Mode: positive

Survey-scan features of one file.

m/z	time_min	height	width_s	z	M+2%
547.781	2.90	5.0e3	2	-	-
547.527	2.90	4.0e3	2	-	-
112.978	2.91	1.5e4	257	-	-
525.288	2.91	1.3e4	2	-	-
445.257	2.91	1.1e4	2	-	-
445.008	2.91	1.1e4	2	2	-
520.334	2.91	2.3e4	2	-	-
224.075	2.91	4.3e3	2	-	-
321.479	2.91	4.2e3	2	-	-
237.002	2.92	4.4e3	2	-	-
612.511	2.92	5.1e3	2	-	-
591.790	2.92	4.7e3	2	2	-
572.813	2.93	1.1e4	2	2	-
471.260	2.93	9.2e3	2	-	-
471.010	2.93	7.4e3	2	-	-
583.800	2.93	6.3e3	2	2	-
394.860	2.93	6.2e3	3	3	-
389.200	2.93	1.1e4	2	3	-
304.212	2.93	6.6e3	2	-	-
532.619	2.93	6.5e3	2	3	-
583.291	2.93	5.8e3	1	-	-
483.759	2.93	5.6e3	2	-	-
575.312	2.93	3.7e3	3	-	-
272.933	2.94	8.5e3	8	-	-
604.314	2.94	6.8e3	2	3	-
506.760	2.94	4.5e3	2	2	-
218.977	2.94	4.0e3	2	-	-
610.839	2.94	6.0e3	2	-	-
465.244	2.94	4.7e3	2	3	-
400.242	2.95	1.2e4	2	3	-
514.803	2.95	5.0e3	2	2	-
571.329	2.95	1.8e4	2	2	-
412.880	2.95	1.4e4	1	3	-
448.209	2.95	1.1e4	3	3	-
618.811	2.95	6.0e3	2	-	-
154.005	2.95	4.4e3	115	-	-
572.336	2.95	3.8e3	3	-	-
588.343	2.96	4.6e3	2	-	-
218.974	2.96	4.1e3	3	-	-
441.509	2.97	6.3e3	2	2	-
606.844	2.97	1.8e4	2	2	-
564.358	2.97	1.7e4	2	-	-
417.550	2.97	3.5e3	3	3	-
276.126	2.98	1.1e4	2	-	-
956.739	2.98	5.5e3	3	-	-
374.228	2.98	4.8e3	2	-	-
459.481	2.99	1.4e4	2	-	-
612.328	2.99	9.1e3	2	-	-
441.295	2.99	6.5e3	2	-	-
611.968	2.99	5.4e3	2	-	-
956.595	2.99	4.5e3	2	-	-
956.885	2.99	4.3e3	2	-	-
437.253	3.00	1.4e4	3	2	-
459.232	3.00	1.3e4	2	2	-
436.756	3.00	1.8e4	2	-	-
255.942	3.00	1.5e4	4	-	-
265.223	3.00	9.8e3	2	-	-
783.360	3.01	5.7e3	2	-	-
556.328	3.01	4.6e3	2	2	-
188.919	3.02	1.4e4	1	-	-
318.878	3.02	1.3e4	2	-	-
273.955	3.02	1.1e4	4	-	-
255.945	3.02	1.7e4	79	-	-
236.073	3.02	3.8e3	9	-	-
783.853	3.03	1.8e4	2	2	-
535.555	3.03	8.6e3	2	3	-
472.769	3.03	6.8e3	2	2	-
608.386	3.03	1.1e4	2	-	-
129.979	3.03	4.7e3	172	-	-
613.331	3.04	5.2e3	3	-	-
547.774	3.04	5.0e3	2	-	-
930.297	3.05	4.6e3	3	-	-
218.977	3.05	4.8e3	9	-	-
646.846	3.05	4.3e3	2	2	-
930.153	3.05	3.8e3	3	-	-
457.263	3.06	6.7e3	3	2	-
457.007	3.06	6.6e3	2	2	-
540.042	3.06	6.7e3	2	-	-
539.794	3.06	6.4e3	3	2	-
458.500	3.07	5.1e3	2	-	-
558.274	3.08	1.4e4	3	3	-
491.940	3.08	9.6e3	2	3	-
257.979	3.08	5.2e3	5	-	-
725.045	3.08	4.3e3	2	3	-
828.926	3.08	4.1e3	1	2	-
408.213	3.08	4.0e3	3	-	-
491.732	3.08	1.1e4	2	1	-
272.936	3.08	9.0e3	6	-	-
817.936	3.08	7.8e3	2	2	-
588.865	3.08	6.0e3	3	2	-
481.234	3.08	4.4e3	2	3	-
836.908	3.08	3.8e3	2	2	-
340.806	3.08	3.6e3	2	3	-
427.484	3.09	9.9e3	2	2	-
569.639	3.09	8.4e3	3	3	-
834.977	3.09	7.6e3	2	2	-
657.364	3.09	3.6e3	2	-	-
427.729	3.09	7.5e3	3	-	-
652.409	3.09	6.9e3	2	1	-
486.287	3.09	4.6e3	3	-	-
326.068	3.09	4.4e3	2	-	-
273.955	3.10	5.5e3	7	-	-
185.114	3.10	4.5e3	2	-	-
539.302	3.10	6.7e3	2	3	-
459.752	3.10	5.7e3	2	2	-
590.008	3.10	5.6e3	2	3	-
442.760	3.11	1.2e4	2	2	-
443.008	3.11	1.0e4	3	2	-
740.978	3.11	4.8e3	3	-	-
243.206	3.11	1.8e4	2	1	-
497.213	3.11	1.6e4	2	3	-
727.837	3.11	5.5e3	3	-	-
745.309	3.11	4.6e3	2	2	-
725.712	3.11	4.4e3	5	-	-
509.859	3.11	4.3e3	3	3	-
484.563	3.11	4.1e3	1	3	-
491.885	3.11	3.9e3	1	-	-
613.731	3.12	5.1e3	2	-	-
451.218	3.12	4.9e3	2	-	-
486.787	3.12	4.1e3	3	2	-
741.379	3.12	3.6e3	3	-	-
470.760	3.12	2.1e4	2	2	-
614.346	3.12	1.1e4	2	2	-
614.858	3.12	6.4e3	3	2	-
556.322	3.12	6.2e3	2	-	-
513.812	3.12	4.9e3	2	2	-
737.649	3.12	4.8e3	2	3	-
218.974	3.12	4.1e3	3	-	-
613.932	3.12	3.9e3	2	-	-
422.551	3.13	8.1e3	2	3	-
655.887	3.13	5.3e3	2	-	-
633.319	3.13	4.7e3	3	2	-
696.435	3.14	3.8e3	2	-	-
273.166	3.14	1.5e4	3	-	-
714.014	3.14	9.2e3	3	3	-
713.682	3.14	8.4e3	2	3	-
713.421	3.14	3.9e3	2	-	-
291.113	3.15	3.5e3	6	-	-
229.142	3.15	1.8e4	5	-	-
173.081	3.15	4.3e3	3	-	-
217.107	3.16	9.4e3	4	-	-
272.936	3.16	9.3e3	19	-	-
572.831	3.16	7.0e3	2	2	-
594.823	3.16	3.7e3	2	-	-
301.074	3.16	3.6e3	43	-	-
358.714	3.16	6.3e3	2	2	-
277.069	3.16	5.0e3	2	-	-
460.251	3.16	4.1e3	2	-	-
610.713	3.17	8.2e3	2	-	-
610.310	3.17	5.5e3	2	1	-
610.916	3.17	4.5e3	2	-	-
762.637	3.17	4.1e3	1	2	-
610.520	3.17	9.3e3	2	-	-
204.104	3.17	7.5e3	2	-	-
762.893	3.17	5.9e3	3	2	-
810.717	3.17	4.8e3	3	3	-
801.725	3.17	4.3e3	2	3	-
803.381	3.17	4.2e3	2	3	-
241.105	3.18	7.9e3	2	-	-
477.302	3.18	7.1e3	3	2	-
781.401	3.18	6.5e3	2	3	-
236.999	3.18	5.4e3	13	-	-
788.730	3.18	4.4e3	2	3	-
794.392	3.18	4.4e3	3	3	-
796.054	3.18	4.1e3	3	3	-
811.369	3.18	4.1e3	3	-	-
808.708	3.18	3.7e3	2	3	-
794.047	3.18	3.6e3	2	-	-
521.804	3.19	2.7e4	2	2	-
360.854	3.19	3.8e3	2	3	-
272.933	3.20	9.0e3	3	-	-
188.070	3.20	4.6e3	4	-	-
286.733	3.21	1.3e4	3	2	-
503.786	3.21	9.6e3	2	-	-
503.539	3.21	9.3e3	2	2	-
271.117	3.21	5.1e3	2	-	-
671.043	3.21	3.8e3	2	3	-
232.930	3.22	7.4e3	6	-	-
257.975	3.22	5.5e3	4	-	-
689.897	3.23	1.3e4	2	2	-
618.973	3.23	3.6e3	2	-	-
628.368	3.25	7.6e3	2	3	-
671.843	3.25	5.2e3	2	2	-
633.341	3.25	1.3e4	3	2	-
739.762	3.25	4.6e3	2	3	-
610.600	3.25	3.8e3	3	-	-
641.323	3.26	1.8e4	2	2	-
296.185	3.26	1.7e4	2	1	-
339.047	3.26	1.3e4	2	-	-
215.049	3.26	7.6e3	2	-	-
450.040	3.26	7.6e3	2	-	-
563.806	3.26	6.1e3	2	2	-
652.312	3.26	5.4e3	2	-	-
440.532	3.26	4.5e3	2	3	-
660.294	3.26	4.3e3	2	-	-
259.203	3.26	2.5e4	3	1	-
427.886	3.26	2.0e4	3	3	-
633.335	3.26	1.8e4	3	2	-
422.559	3.26	3.7e3	2	-	-
483.938	3.27	3.7e3	2	-	-
406.051	3.27	4.7e3	2	-	-
218.977	3.27	4.6e3	17	-	-
553.784	3.28	1.2e4	3	-	-
554.029	3.28	8.1e3	3	-	-
737.699	3.28	5.0e3	3	3	-
554.284	3.28	3.8e3	4	-	-
237.002	3.29	5.2e3	6	-	-
256.168	3.29	4.1e3	2	-	-
203.064	3.30	1.2e4	4	-	-
272.933	3.30	8.5e3	3	-	-
471.944	3.30	6.9e3	2	3	-
299.108	3.31	2.0e4	2	1	-
406.653	3.31	3.9e3	2	2	-
273.955	3.31	5.5e3	8	-	-
457.555	3.31	3.6e3	2	3	-
666.858	3.32	1.2e4	2	1	-
285.131	3.32	8.9e3	2	-	-
760.589	3.32	3.7e3	3	-	-
185.115	3.33	2.0e4	3	-	-
939.847	3.33	1.0e4	5	-	-
939.740	3.33	8.1e3	4	3	-
779.523	3.33	7.8e3	2	-	-
714.731	3.33	6.5e3	4	-	-
952.637	3.33	4.6e3	4	-	-
247.086	3.33	3.8e3	3	-	-
705.310	3.33	2.1e4	3	-	-
846.070	3.33	2.0e4	4	-	-
846.270	3.33	1.1e4	3	-	-
939.959	3.33	1.0e4	4	-	-
705.646	3.33	5.2e3	2	-	-
952.523	3.33	4.3e3	6	-	-
756.028	3.33	4.2e3	2	-	-
907.023	3.33	3.7e3	3	-	-
705.146	3.34	2.8e4	2	-	-
627.314	3.34	7.6e3	2	1	-
940.185	3.34	6.7e3	4	-	-
333.133	3.34	4.7e3	2	2	-
940.300	3.34	4.6e3	5	-	-
766.702	3.34	4.6e3	2	-	-
714.896	3.34	4.2e3	5	-	-
659.827	3.34	4.1e3	3	-	-
830.514	3.34	3.6e3	3	-	-
769.613	3.34	7.1e3	2	-	-
952.742	3.35	4.2e3	4	-	-
240.150	3.35	2.3e4	2	1	-
536.281	3.36	1.2e4	2	2	-
857.574	3.36	5.7e3	4	-	-
787.006	3.36	5.3e3	2	3	-
703.267	3.36	5.4e3	2	-	-
714.648	3.36	5.1e3	3	-	-
690.620	3.36	4.6e3	2	3	-
527.955	3.36	4.5e3	2	2	-
527.707	3.36	4.4e3	3	-	-
758.567	3.36	3.8e3	15	-	-
691.294	3.36	3.7e3	2	-	-
630.849	3.36	3.7e3	2	-	-
639.032	3.37	4.9e3	3	3	-
942.395	3.37	4.7e3	3	2	-
594.548	3.37	9.9e3	2	2	-
594.297	3.37	8.0e3	3	2	-
694.409	3.38	4.5e3	2	1	-
341.135	3.38	4.0e3	2	-	-
218.151	3.38	6.4e3	15	-	-
566.817	3.38	4.6e3	2	-	-
658.898	3.38	4.1e3	2	-	-
566.562	3.39	6.0e3	2	2	-
991.194	3.39	6.8e3	3	-	-
126.991	3.39	5.4e3	100	-	-
268.087	3.41	4.1e3	2	-	-
584.354	3.41	6.6e3	2	3	-
203.063	3.43	1.8e4	3	1	-
202.014	3.43	5.7e3	113	-	-
388.192	3.43	5.6e3	2	-	-
237.002	3.43	5.3e3	7	-	-
842.598	3.43	1.6e4	2	-	-
842.202	3.43	6.5e3	2	1	-
805.389	3.43	4.9e3	2	-	-
805.585	3.43	4.5e3	2	-	-
850.387	3.43	3.6e3	2	-	-
842.800	3.44	1.4e4	2	-	-
842.398	3.44	1.4e4	2	-	-
843.001	3.44	8.5e3	2	-	-
638.353	3.44	5.6e3	2	2	-
805.194	3.44	3.8e3	2	-	-
849.991	3.44	3.7e3	2	-	-
873.942	3.44	3.6e3	2	-	-
991.380	3.44	4.5e3	2	-	-
638.598	3.44	4.1e3	2	-	-
257.979	3.45	5.1e3	10	-	-
574.282	3.45	4.2e3	2	2	-
199.188	3.46	5.2e3	131	-	-
760.587	3.46	4.8e3	4	-	-
765.365	3.46	4.2e3	2	1	-
703.578	3.47	6.5e3	6	-	-
168.024	3.47	4.4e3	204	-	-
775.427	3.48	6.3e3	3	-	-
229.139	3.48	4.9e3	4	-	-
723.937	3.48	4.2e3	3	-	-
304.248	3.48	1.1e4	2	1	-
229.142	3.48	5.2e3	2	-	-
723.797	3.48	4.7e3	3	-	-
255.010	3.49	4.0e3	23	-	-
835.073	3.49	3.9e3	5	-	-
331.209	3.50	9.5e3	4	1	-
704.576	3.50	3.5e3	11	-	-
98.985	3.51	5.1e3	3	-	-
762.409	3.51	3.8e3	2	-	-
316.055	3.52	2.0e4	1	-	-
198.940	3.52	1.8e4	2	-	-
188.919	3.52	1.7e4	2	-	-
318.876	3.52	1.3e4	2	-	-
151.035	3.52	1.1e4	50	-	-
231.908	3.52	9.8e3	93	-	-
101.950	3.52	9.6e3	25	-	-
273.955	3.52	8.1e3	13	-	-
100.111	3.52	6.4e3	2	-	-
167.013	3.52	2.1e4	124	-	-
733.585	3.52	4.3e3	2	-	-
256.954	3.52	4.1e3	11	-	-
282.903	3.53	3.6e3	4	-	-
763.429	3.53	6.2e3	2	2	-
551.315	3.53	3.9e3	2	3	-
171.149	3.54	1.5e4	2	1	-
544.027	3.55	1.3e4	2	-	-
724.698	3.55	1.1e4	2	3	-
544.280	3.55	1.0e4	2	-	-
719.378	3.55	6.9e3	2	3	-
544.528	3.55	3.8e3	2	-	-
732.023	3.55	3.6e3	1	3	-
272.936	3.56	9.3e3	3	-	-
853.807	3.56	4.3e3	2	-	-
854.004	3.56	3.6e3	2	-	-
648.770	3.56	6.6e3	2	2	-
310.202	3.57	6.7e3	2	-	-
176.554	3.57	4.7e3	137	-	-
779.730	3.57	4.3e3	2	3	-
177.954	3.58	6.2e3	100	-	-
278.027	3.58	3.5e3	9	-	-
123.040	3.58	1.5e4	263	-	-
115.960	3.58	3.7e3	24	-	-
613.844	3.60	1.8e4	2	-	-
725.845	3.60	9.9e3	2	2	-
733.829	3.60	9.7e3	2	2	-
489.556	3.60	9.4e3	2	3	-
471.580	3.60	8.7e3	2	3	-
614.344	3.60	6.4e3	2	-	-
717.860	3.60	5.4e3	2	2	-
736.838	3.60	4.2e3	2	2	-
998.500	3.60	4.1e3	2	-	-
563.809	3.60	3.7e3	2	-	-
584.315	3.61	4.7e3	2	2	-
633.843	3.61	7.6e3	2	2	-
236.168	3.61	5.8e3	5	-	-
236.999	3.61	5.7e3	5	-	-
256.958	3.61	3.5e3	1	-	-
584.562	3.62	6.0e3	2	-	-
217.104	3.62	5.7e3	3	-	-
282.903	3.62	4.2e3	6	-	-
149.060	3.62	1.5e4	3	1	-
199.129	3.62	7.6e3	1	-	-
295.049	3.62	5.3e3	3	-	-
257.975	3.62	4.9e3	4	-	-
416.315	3.63	3.8e3	2	-	-
312.151	3.63	6.2e3	2	-	-
646.326	3.63	6.0e3	2	2	-
646.573	3.64	7.0e3	3	-	-
371.265	3.64	7.4e3	22	2	-
736.396	3.64	5.2e3	2	-	-
736.649	3.64	5.0e3	2	-	-
761.586	3.64	3.7e3	18	-	-
234.203	3.65	5.0e3	3	-	-
703.573	3.65	1.0e4	21	-	-
331.205	3.65	7.6e3	2	-	-
256.954	3.65	4.3e3	13	-	-
272.936	3.68	9.4e3	6	-	-
236.999	3.69	5.5e3	15	-	-
416.351	3.70	7.3e3	2	-	-
218.151	3.70	6.6e3	25	-	-
218.974	3.70	4.3e3	17	-	-
239.966	3.71	9.1e3	93	-	-
257.975	3.71	5.1e3	3	-	-
703.579	3.72	8.7e3	3	1	-
857.789	3.73	5.1e3	2	-	-
857.467	3.73	3.9e3	3	-	-
913.234	3.73	4.0e3	3	-	-
282.195	3.74	3.9e3	3	-	-
326.084	3.76	7.8e3	2	-	-
184.002	3.77	1.5e4	252	-	-
914.285	3.77	5.4e3	3	-	-
914.088	3.78	7.6e3	3	-	-
761.745	3.78	6.3e3	2	3	-
913.891	3.78	5.7e3	3	-	-
914.497	3.78	5.2e3	2	-	-
272.933	3.78	9.2e3	13	-	-
761.586	3.78	7.3e3	10	3	-
914.299	3.78	6.0e3	2	-	-
218.977	3.78	4.1e3	4	-	-
430.333	3.79	7.9e3	2	1	-
255.013	3.79	3.9e3	3	-	-
385.145	3.79	1.2e4	2	1	-
